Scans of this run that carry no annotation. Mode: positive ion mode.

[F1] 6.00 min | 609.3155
161.0995   70, 165.9275   88, 211.0945   74, 249.1537   71, 421.2353   74, 449.2476   71, 549.9971   84, 599.2962   84, 606.3075   72, 607.3518   100

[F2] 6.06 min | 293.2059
86.9470   39, 124.1402   57, 151.1139   100, 163.0838   43, 165.1261   44, 239.1343   47, 247.1661   43, 275.1986   40, 277.2031   51, 291.1905   51

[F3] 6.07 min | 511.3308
225.0811   20, 293.1789   25, 339.1143   20, 352.2133   20, 381.6833   20, 407.2242   20, 433.8617   24, 496.3900   20, 509.2771   23, 511.3298   100

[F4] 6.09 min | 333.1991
107.0846   18, 123.1264   20, 124.0448   22, 161.1325   20, 167.1193   23, 287.1998   18, 293.1739   21, 295.9340   22, 331.1348   17, 333.2022   100

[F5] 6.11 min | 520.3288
184.0724   24, 246.9159   18, 283.3207   16, 367.7101   15, 379.2414   13, 442.4818   13, 498.4737   14, 517.3124   27, 518.3839   19, 520.3354   100

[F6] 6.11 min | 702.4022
261.1261   66, 391.0688   55, 407.3448   58, 413.2187   67, 420.2111   63, 501.2913   64, 659.3664   63, 690.8901   70, 699.4013   100, 702.4034   72

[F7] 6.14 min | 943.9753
159.1227   24, 267.1002   18, 305.1361   18, 375.1746   24, 405.2264   26, 481.2788   26, 631.8013   22, 632.8373   22, 873.0580   22, 943.9760   100

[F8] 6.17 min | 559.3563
125.0933   41, 158.9694   46, 189.1109   46, 471.2621   44, 498.1027   43, 523.3577   43, 541.3818   51, 543.3237   62, 557.2946   100, 559.3578   55

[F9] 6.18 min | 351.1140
134.0087   84, 173.0739   92, 241.0431   73, 256.9518   81, 270.8343   86, 307.7037   83, 309.1788   100, 329.6513   79, 329.9839   71, 330.1864   94

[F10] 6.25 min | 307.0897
105.0346   30, 163.0753   92, 179.1087   32, 186.1014   19, 188.1242   19, 245.1954   19, 291.1958   33, 302.8041   19, 305.1631   34, 307.0938   100

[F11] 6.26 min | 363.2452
137.0254   43, 139.0153   50, 226.9510   42, 238.9987   46, 256.1071   41, 275.9385   44, 299.6915   52, 307.0983   43, 361.2286   84, 363.2417   100

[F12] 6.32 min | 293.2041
120.0845   24, 127.8981   30, 235.1617   24, 253.0139   27, 253.0773   29, 255.2413   21, 257.8267   21, 275.1974   24, 291.1639   26, 293.2073   100

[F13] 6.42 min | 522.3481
104.1088   35, 185.0792   37, 189.1193   34, 206.9654   33, 211.1034   35, 317.1709   34, 460.7318   48, 519.3414   65, 520.3228   52, 522.3535   100

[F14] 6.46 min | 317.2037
148.1001   39, 149.0244   53, 149.0577   100, 175.0328   45, 195.9572   47, 222.2265   37, 245.2080   43, 251.2412   41, 288.9768   31, 315.1854   39

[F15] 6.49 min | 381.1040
226.0705   27, 243.8945   28, 253.0110   27, 256.1422   23, 287.0380   31, 355.1666   24, 362.2383   23, 379.1527   25, 379.1986   33, 381.1087   100

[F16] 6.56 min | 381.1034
164.0842   63, 219.1720   95, 255.2192   54, 288.9260   72, 297.1507   100, 307.2640   89, 323.2718   75, 366.2647   61, 379.2450   49, 379.2993   75

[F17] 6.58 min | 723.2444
193.9619   8, 365.1360   13, 381.1084   100, 382.1120   31, 383.1162   9, 384.1050   8, 427.1057   7, 554.3378   7, 711.4225   7, 721.4582   10

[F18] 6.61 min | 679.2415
135.0777   18, 163.1093   18, 277.1866   18, 280.2003   18, 337.1038   33, 363.0875   18, 365.1365   100, 366.1365   47, 469.3591   18, 489.7871   17

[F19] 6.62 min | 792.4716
125.0979   89, 167.1040   85, 227.2092   100, 353.1778   89, 365.1258   92, 487.2137   96, 745.3641   87, 771.1720   85, 777.4470   89, 789.4562   92

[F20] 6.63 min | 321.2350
119.0834   67, 198.9442   60, 219.1044   65, 243.1770   69, 275.1590   67, 299.1717   72, 303.2327   97, 304.1218   63, 304.2294   100, 319.2231   63

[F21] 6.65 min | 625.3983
178.2017   70, 210.1560   55, 221.1479   77, 257.1467   57, 284.2193   54, 426.3616   55, 437.2513   63, 623.0917   55, 623.3253   57, 623.4000   100

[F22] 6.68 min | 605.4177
203.0980   32, 280.1736   28, 319.7599   36, 365.1345   66, 375.2171   28, 561.3609   31, 588.5286   33, 603.0055   30, 603.3300   41, 605.4186   100

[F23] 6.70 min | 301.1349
77.9255   19, 125.0911   16, 125.1156   13, 135.1170   16, 183.2370   16, 247.2442   16, 276.1634   14, 281.1804   20, 283.1530   13, 301.1389   100

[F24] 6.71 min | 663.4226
223.0580   42, 227.1302   67, 245.1375   100, 246.1362   61, 313.2673   52, 365.1342   74, 405.2342   40, 661.4016   69, 661.4357   45, 663.4243   58

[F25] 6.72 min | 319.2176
165.0237   74, 177.0848   59, 201.1172   100, 215.7615   81, 264.1612   77, 283.0827   70, 286.0541   57, 317.1317   59, 317.2038   77, 317.3019   96

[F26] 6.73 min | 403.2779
128.8973   19, 171.0688   21, 205.1539   20, 226.1782   20, 227.1071   24, 261.0423   22, 319.2371   20, 337.1962   22, 401.2534   26, 403.2826   100

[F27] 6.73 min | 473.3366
121.0111   96, 157.1029   92, 205.0769   98, 226.9541   87, 325.2143   100, 363.2427   87, 382.4378   92, 453.1373   85, 465.3614   92, 471.1317   85

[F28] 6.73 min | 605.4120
161.1274   69, 184.9709   86, 232.8874   73, 287.0548   87, 347.1402   78, 353.0204   73, 390.2935   75, 445.3246   69, 455.2667   80, 603.4235   100

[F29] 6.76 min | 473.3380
224.8543   91, 239.2420   87, 284.1723   89, 333.1990   80, 370.6969   93, 373.7266   98, 417.2257   80, 433.4059   78, 471.3101   78, 471.3357   100

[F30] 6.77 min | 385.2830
109.0233   78, 211.1440   67, 212.9583   59, 255.0827   54, 317.2171   60, 334.1844   92, 353.1217   68, 360.2449   60, 376.1971   100, 383.2793   68

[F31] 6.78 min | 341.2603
105.0125   21, 105.0306   17, 135.1125   18, 163.0784   15, 179.1489   16, 180.9623   14, 245.0741   19, 307.2782   15, 327.1561   18, 341.2632   100

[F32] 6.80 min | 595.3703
199.1183   64, 263.2435   68, 265.1554   82, 287.1461   69, 293.1332   69, 342.2222   90, 365.1460   64, 493.7640   78, 593.3258   100, 593.3963   75

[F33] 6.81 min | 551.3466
173.1133   15, 186.0831   14, 217.0763   14, 236.1275   17, 291.2823   14, 301.2133   16, 380.1606   15, 419.2406   13, 511.0057   14, 551.3537   100

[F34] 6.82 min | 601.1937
181.0961   100, 233.0940   81, 337.2365   81, 354.1358   81, 365.1344   82, 394.2632   88, 428.2828   82, 429.2802   95, 583.3348   86, 599.4008   86

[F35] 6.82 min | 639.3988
122.0710   37, 127.0407   39, 140.0851   41, 171.1209   65, 279.1749   72, 375.2132   100, 553.2907   86, 607.2110   40, 622.6443   36, 635.3883   36

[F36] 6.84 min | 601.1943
217.0908   14, 261.1066   15, 399.0636   18, 473.4641   15, 501.3286   15, 503.2691   18, 539.3553   15, 598.3126   15, 599.3542   24, 601.2015   100

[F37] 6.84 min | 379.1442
109.1001   51, 122.0468   53, 152.1138   47, 169.0779   52, 308.6716   69, 357.1949   52, 357.6502   47, 377.2234   100, 377.2659   71, 377.3051   83

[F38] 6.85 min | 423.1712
113.0752   91, 152.0770   78, 223.0937   100, 246.1157   82, 261.0648   96, 302.1464   82, 303.1887   89, 313.1674   82, 383.4660   96, 421.2921   100

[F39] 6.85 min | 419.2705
145.0614   16, 158.9619   14, 177.0998   15, 178.8904   14, 261.1323   15, 342.0931   14, 355.0352   14, 386.2539   13, 417.2720   12, 419.2744   100

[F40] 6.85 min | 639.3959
331.3195   66, 398.3284   66, 419.2280   70, 433.3185   90, 535.2953   73, 553.2994   97, 607.3727   66, 612.4060   67, 621.4677   65, 637.4028   100

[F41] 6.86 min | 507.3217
171.0689   7, 194.1088   6, 215.1481   10, 248.0806   7, 344.1690   7, 413.2833   8, 421.2069   7, 453.2561   7, 505.3024   11, 507.3285   100

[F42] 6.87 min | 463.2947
131.0849   93, 223.1354   76, 270.2387   91, 279.2083   100, 301.1164   98, 421.2316   93, 431.2812   79, 435.9162   97, 460.7703   78, 461.2859   91

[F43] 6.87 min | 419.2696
105.0369   9, 165.0903   9, 308.9411   11, 324.8700   9, 353.1926   9, 371.1453   10, 376.6990   9, 386.7354   9, 417.2920   12, 419.2753   100

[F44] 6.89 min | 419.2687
144.0780   97, 163.0735   60, 190.9192   72, 325.2863   85, 326.7526   58, 329.1748   78, 387.7538   94, 398.2492   100, 411.1860   66, 417.7096   58

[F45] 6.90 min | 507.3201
155.0863   73, 215.0868   73, 227.2362   72, 272.2777   87, 299.1132   72, 302.2089   100, 365.2296   75, 371.2336   80, 483.2808   81, 495.7561   95

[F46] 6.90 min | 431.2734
172.0830   38, 217.1525   31, 226.9543   32, 325.2002   33, 340.2014   31, 340.7032   31, 411.3515   36, 420.2936   38, 428.7903   33, 429.3147   100

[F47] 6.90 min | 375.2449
177.0902   83, 181.9167   90, 184.0734   83, 217.1907   100, 228.0500   94, 264.1452   71, 312.1891   83, 321.1855   90, 323.0108   98, 342.6936   79

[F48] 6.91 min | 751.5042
105.0737   5, 107.0846   6, 177.1272   7, 262.9205   5, 372.1084   5, 373.1303   5, 522.3611   5, 712.9197   5, 749.4428   6, 751.5154   100

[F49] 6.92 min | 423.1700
183.1402   59, 217.2082   61, 301.1406   65, 343.2575   61, 349.2165   70, 391.2025   66, 405.2545   63, 405.2985   61, 421.2877   100, 421.3371   71

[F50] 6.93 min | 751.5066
113.0923   5, 365.1481   5, 539.2356   5, 737.4355   5, 740.9745   5, 747.5719   6, 749.3719   5, 749.4263   6, 749.4495   5, 751.5159   100

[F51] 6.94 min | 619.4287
106.0758   8, 221.1272   7, 267.9467   7, 296.1533   7, 320.1270   7, 332.2986   7, 407.3167   7, 616.3532   15, 617.1710   19, 619.4345   100

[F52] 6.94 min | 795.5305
208.1095   93, 283.1666   81, 285.1797   79, 297.0068   95, 375.2557   100, 451.2880   84, 463.2545   77, 639.4338   95, 719.1945   91, 792.6578   84

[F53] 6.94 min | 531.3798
248.1716   9, 259.1550   8, 261.1840   8, 279.1983   11, 291.2279   9, 496.3901   8, 497.8123   10, 528.3256   12, 529.3448   21, 531.3851   100

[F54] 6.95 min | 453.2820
134.0687   63, 199.1351   63, 217.1760   85, 232.1136   68, 324.9059   63, 356.6875   66, 433.2360   72, 438.3340   75, 442.7909   66, 451.2119   100

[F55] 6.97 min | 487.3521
125.1135   89, 135.1194   72, 176.0535   80, 391.3130   83, 428.3285   68, 453.3030   68, 456.5335   75, 457.2696   100, 469.3161   85, 485.1775   85

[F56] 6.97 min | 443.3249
233.0851   74, 247.2382   60, 303.2028   63, 326.1773   60, 397.2332   60, 409.7748   66, 417.7586   60, 425.3202   100, 427.3528   62, 441.3070   96

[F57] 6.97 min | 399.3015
164.9498   81, 194.1255   55, 229.0491   57, 267.7839   66, 305.1954   55, 311.2686   58, 349.6929   63, 365.2336   100, 365.7393   67, 381.3587   76

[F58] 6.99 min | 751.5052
138.0596   9, 175.1145   7, 226.9513   7, 425.5194   9, 427.1342   8, 502.0244   8, 540.7757   8, 705.4733   8, 719.8992   8, 751.5138   100

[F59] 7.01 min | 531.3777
163.1091   48, 232.1317   50, 351.8061   60, 365.1343   48, 425.1211   54, 443.2354   59, 497.3120   81, 497.8181   100, 529.3030   91, 529.3591   70

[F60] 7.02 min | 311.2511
121.0987   21, 152.1015   13, 181.1202   15, 185.0223   20, 203.1717   17, 255.2351   15, 273.2505   15, 295.2256   14, 309.1299   18, 311.2545   100

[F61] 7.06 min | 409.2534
134.9019   77, 182.1449   61, 311.2542   65, 319.1980   67, 319.6925   55, 354.2669   65, 361.2351   57, 371.7168   61, 394.3265   65, 407.2788   100

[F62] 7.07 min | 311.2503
80.0037   65, 123.0869   88, 135.1286   67, 169.1531   100, 275.2349   92, 290.1623   87, 291.2415   62, 293.2350   85, 309.1301   69, 309.2007   69

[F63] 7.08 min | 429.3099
137.1001   14, 158.9545   10, 167.1116   10, 226.9483   16, 303.0641   10, 330.2011   14, 380.7506   12, 393.3470   11, 411.0407   12, 429.3158   100

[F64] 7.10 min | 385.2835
99.0402   100, 181.0185   86, 181.1283   82, 190.1856   98, 211.9719   100, 247.2381   98, 327.1917   88, 333.2716   88, 367.3170   90, 369.2345   82

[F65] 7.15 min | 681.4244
177.1086   9, 184.0725   10, 325.2035   9, 376.2508   11, 479.2024   11, 493.3378   11, 567.3513   9, 652.3978   9, 679.4180   16, 681.4327   100

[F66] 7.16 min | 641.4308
231.1320   37, 325.1978   93, 337.1061   67, 341.1784   44, 435.3319   49, 439.3719   38, 623.4219   100, 625.3893   48, 639.4298   46, 641.4319   56

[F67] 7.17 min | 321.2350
75.1017   19, 145.0902   27, 177.9254   17, 195.0332   15, 202.1573   16, 224.1324   16, 243.1335   16, 263.2400   19, 318.9846   14, 321.2397   100

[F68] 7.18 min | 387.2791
303.2302   23, 317.1778   23, 339.2680   22, 348.1942   33, 355.1852   28, 373.2378   22, 385.1876   46, 385.2833   36, 385.3157   24, 387.2824   100

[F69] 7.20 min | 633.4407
226.9481   49, 291.1123   36, 318.9278   34, 387.3578   36, 443.3694   39, 469.3372   35, 601.2469   39, 607.7701   32, 631.4109   48, 633.4438   100

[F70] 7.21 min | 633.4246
107.0867   93, 171.1183   70, 362.9281   100, 487.1784   70, 489.2674   70, 539.3279   87, 549.9042   70, 593.2943   72, 631.3852   69, 631.4200   93

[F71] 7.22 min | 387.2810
113.0584   76, 183.1752   100, 189.1111   100, 316.1969   76, 326.6986   88, 347.6895   93, 355.2138   91, 355.6920   85, 385.1791   79, 385.2887   93

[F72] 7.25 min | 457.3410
135.1147   67, 165.0545   86, 177.0028   90, 299.2130   100, 345.1445   88, 384.2306   80, 387.1661   75, 449.2944   80, 455.2202   73, 455.3096   76

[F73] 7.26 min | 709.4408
365.1353   74, 397.2566   32, 452.2268   33, 467.3228   35, 546.4647   32, 706.4288   42, 707.4001   100, 707.4229   35, 707.4842   53, 709.4423   96

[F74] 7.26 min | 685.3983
207.0283   30, 223.0937   23, 324.1814   33, 365.1457   25, 481.3586   23, 531.3195   23, 669.4531   35, 682.4388   43, 683.4271   100, 683.4810   51

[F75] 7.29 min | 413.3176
224.2455   25, 253.2039   20, 275.1983   18, 311.2962   20, 316.1895   18, 364.1877   23, 391.3321   20, 396.3167   20, 411.3451   21, 413.3212   100

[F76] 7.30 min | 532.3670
165.0901   98, 263.1721   88, 277.1034   98, 285.1794   100, 349.2124   87, 363.2122   77, 365.2862   85, 430.9062   90, 465.2796   83, 501.3819   83

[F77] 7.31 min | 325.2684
109.1046   57, 241.0090   51, 244.1057   78, 250.9288   64, 271.1488   57, 302.7243   52, 303.2960   55, 307.2689   100, 310.0999   53, 315.6765   65

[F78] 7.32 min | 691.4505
125.0955   41, 137.0999   43, 164.0790   40, 229.0699   38, 365.1258   38, 430.0845   39, 465.3312   43, 657.4352   38, 672.8860   37, 691.4429   100

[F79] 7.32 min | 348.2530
202.8143   42, 236.1487   53, 259.2316   37, 288.9293   48, 312.1853   44, 330.2153   84, 332.2910   63, 333.2958   61, 346.1951   58, 348.2574   100

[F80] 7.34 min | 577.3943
277.1456   18, 359.2557   16, 361.9467   18, 397.3420   79, 398.3435   36, 398.3824   21, 450.2822   16, 535.3601   16, 557.7498   20, 575.4114   100

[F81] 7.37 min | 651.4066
105.0716   42, 160.9709   46, 165.0929   45, 219.1339   61, 383.2442   44, 395.2125   43, 408.3657   53, 507.3139   47, 649.4391   72, 651.4132   100

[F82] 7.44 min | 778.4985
179.1220   65, 277.2162   100, 315.2029   76, 711.1778   64, 721.2984   64, 730.4036   74, 741.5289   67, 755.4774   64, 771.4808   61, 775.5463   92

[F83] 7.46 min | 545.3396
109.0998   70, 138.0619   84, 146.0989   70, 171.1417   77, 191.1062   75, 285.1965   100, 361.2148   73, 484.3577   84, 542.3875   73, 543.3228   72

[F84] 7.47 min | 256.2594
101.9592   78, 125.0934   81, 135.1147   81, 173.0215   100, 191.1777   78, 194.1753   29, 239.2388   52, 254.1678   79

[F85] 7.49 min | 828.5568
156.9458   75, 164.0740   78, 226.9467   100, 309.1917   70, 365.1191   76, 481.3442   73, 598.5463   73, 825.4504   79, 825.5837   85, 826.4653   81

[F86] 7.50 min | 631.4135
153.0480   24, 175.0932   23, 291.1528   23, 499.3872   23, 606.3672   28, 613.4553   23, 615.8979   24, 620.3663   22, 629.3702   25, 631.4160   100

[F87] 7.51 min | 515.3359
94.0786   50, 369.2302   48, 399.2980   54, 423.7512   56, 435.3176   63, 495.0866   52, 502.0550   56, 510.3123   51, 513.3337   100, 513.3651   52

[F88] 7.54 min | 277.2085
85.9403   100, 149.0269   56, 177.7875   71, 188.9634   65, 192.1009   74, 196.0660   98, 212.9409   74, 223.7901   68, 268.1781   68, 273.1290   65

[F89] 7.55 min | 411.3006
161.1376   64, 273.1915   59, 287.0651   50, 299.1924   56, 323.2184   59, 336.2177   100, 363.2544   64, 402.7662   64, 409.1827   52, 409.2713   69

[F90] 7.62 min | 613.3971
123.1177   34, 161.0895   29, 221.0737   27, 226.9511   26, 235.1527   30, 315.2312   26, 409.1984   33, 441.3224   28, 462.1425   29, 613.4048   100

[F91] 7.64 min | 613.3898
284.2628   57, 313.0900   64, 324.1529   55, 389.2249   69, 410.3106   72, 427.3566   73, 472.5509   59, 503.8544   87, 611.3905   100, 611.8695   57

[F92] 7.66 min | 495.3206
139.0764   67, 246.1470   51, 271.2277   49, 279.1085   69, 314.2568   65, 362.9290   56, 432.2007   57, 479.3726   76, 492.3304   100, 493.3412   100

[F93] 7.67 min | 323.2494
75.9389   8, 143.1882   10, 185.1632   19, 237.9046   14, 254.8696   16, 267.2596   13, 285.2738   16, 321.1355   7, 321.2335   23, 323.2532   100

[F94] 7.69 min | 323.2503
96.0444   51, 135.0499   54, 147.1183   57, 158.0323   55, 167.1450   76, 178.1272   52, 191.1887   65, 284.8838   72, 293.1227   66, 321.2424   100

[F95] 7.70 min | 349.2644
173.0896   33, 184.8815   30, 269.9637   29, 290.2367   37, 302.8768   40, 331.3049   20, 333.2764   40, 334.2859   24, 347.2032   24, 349.2671   100

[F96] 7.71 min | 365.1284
192.0124   43, 222.0336   31, 226.9451   31, 235.8826   43, 324.2494   40, 325.2165   100, 339.2679   30, 354.8701   33, 360.7811   30, 363.1705   29

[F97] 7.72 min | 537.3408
193.1199   43, 217.1934   37, 237.1070   38, 261.1065   38, 262.9752   36, 283.1596   36, 395.2398   36, 528.3139   38, 535.3430   79, 537.3376   100

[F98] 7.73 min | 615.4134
133.1001   27, 167.0214   29, 170.9932   33, 263.1169   27, 263.1946   35, 431.1706   31, 540.3678   29, 608.2551   34, 613.3735   33, 615.4216   100

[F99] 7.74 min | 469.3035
137.1440   61, 153.0898   71, 202.0892   53, 373.0915   51, 399.2701   59, 425.3219   65, 435.3485   63, 466.3148   55, 467.2221   58, 467.3062   100

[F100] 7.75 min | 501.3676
191.1088   88, 191.1665   86, 215.1332   96, 228.9523   90, 236.1302   78, 238.8755   86, 245.1405   96, 337.1010   92, 387.2988   100, 483.3765   98

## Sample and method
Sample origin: Homo sapiens
MS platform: maXis
This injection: material: skin swab
Project: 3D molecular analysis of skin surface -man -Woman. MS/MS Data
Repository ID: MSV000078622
